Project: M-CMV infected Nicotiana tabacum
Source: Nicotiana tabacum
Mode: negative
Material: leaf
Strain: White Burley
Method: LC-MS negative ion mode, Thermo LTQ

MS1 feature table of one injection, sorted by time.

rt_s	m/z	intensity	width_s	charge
48	201.0	5.0e3	7	-
48	86.2	3.7e3	4	-
48	362.1	1.9e3	2	-
48	250.1	2.4e3	3	-
48	206.1	1.1e3	4	-
48	204.1	5.1e3	2	-
48	463.2	1.1e3	4	-
49	530.2	2.3e3	3	1
49	559.0	1.3e3	3	1
49	759.3	1.2e3	3	-
49	517.1	1.0e3	4	-
49	566.1	9.5e2	2	-
49	377.1	4.8e3	2	-
49	421.0	3.9e3	3	-
49	743.2	3.6e3	1	1
49	422.1	3.5e3	2	-
49	440.9	2.9e3	3	-
49	418.8	2.8e3	3	1
49	728.3	2.4e3	2	1
49	515.2	2.2e3	2	-
49	409.1	2.1e3	2	-
49	727.2	2.0e3	2	-
49	533.0	2.0e3	2	1
49	190.2	1.9e3	3	-
49	496.3	1.9e3	2	-
49	477.1	1.7e3	3	-
49	487.3	1.7e3	2	1
49	478.9	1.7e3	4	1
49	521.0	1.5e3	2	-
49	745.3	1.4e3	2	1
49	478.3	1.3e3	5	-
49	462.9	1.2e3	3	-
49	719.0	1.2e3	4	-
49	528.1	1.1e3	3	-
49	480.8	1.1e3	2	-
49	767.1	9.3e2	2	1
49	381.1	9.1e2	3	-
49	509.3	8.9e2	3	1
49	282.1	8.7e2	4	-
49	402.2	7.5e2	2	-
50	440.6	3.0e3	3	-
50	110.3	9.7e2	3	-
50	234.0	2.2e3	3	-
50	265.2	1.3e3	3	-
51	106.0	5.6e3	2	-
52	665.2	9.0e2	2	-
52	332.9	2.3e3	2	1
53	374.0	1.5e3	2	-
53	357.0	9.6e2	6	1
53	373.0	8.1e2	6	-
53	278.6	7.7e2	4	-
53	332.3	7.3e2	7	-
53	221.0	3.6e3	3	-
53	260.1	2.4e3	3	-
53	309.2	1.5e3	3	-
54	304.0	3.3e3	3	1
54	417.2	2.6e3	2	1
54	265.0	4.5e3	2	-
54	215.0	2.9e3	3	-
55	503.3	1.3e3	3	1
56	425.1	7.3e2	3	-
57	378.1	8.0e2	4	-
58	536.2	2.8e3	3	1
58	382.2	8.4e2	2	-
58	82.5	9.0e2	4	-
59	315.0	1.7e3	2	1
59	275.9	1.3e3	4	-
59	294.0	7.5e2	4	-
60	190.2	1.1e3	5	-
61	327.2	3.2e3	3	1
61	434.8	8.2e2	3	-
62	305.0	3.7e3	2	1
62	393.2	1.6e3	3	-
62	320.1	1.3e3	3	-
63	342.3	1.3e3	5	-
63	253.1	2.2e3	3	-
63	311.0	1.3e3	2	-
63	293.1	8.7e2	4	1
63	270.4	7.7e2	3	-
64	172.1	4.1e3	4	-
64	271.1	1.9e3	3	1
64	194.0	1.5e3	3	-
64	445.2	8.3e2	2	1
64	268.8	3.4e3	2	-
64	235.0	2.5e3	2	-
64	236.9	1.8e3	5	-
64	338.2	1.8e3	2	1
64	251.0	1.3e3	4	-
64	204.2	1.3e3	2	-
64	479.3	1.1e3	1	1
64	535.3	9.4e2	2	-
64	669.3	8.9e2	3	-
64	325.1	8.0e2	3	-
64	302.3	8.0e2	3	-
64	238.0	7.1e2	3	-
65	303.0	5.0e3	2	-
65	477.2	2.9e3	2	1
65	312.6	2.4e3	2	-
65	331.1	2.3e3	3	-
65	493.2	1.9e3	2	1
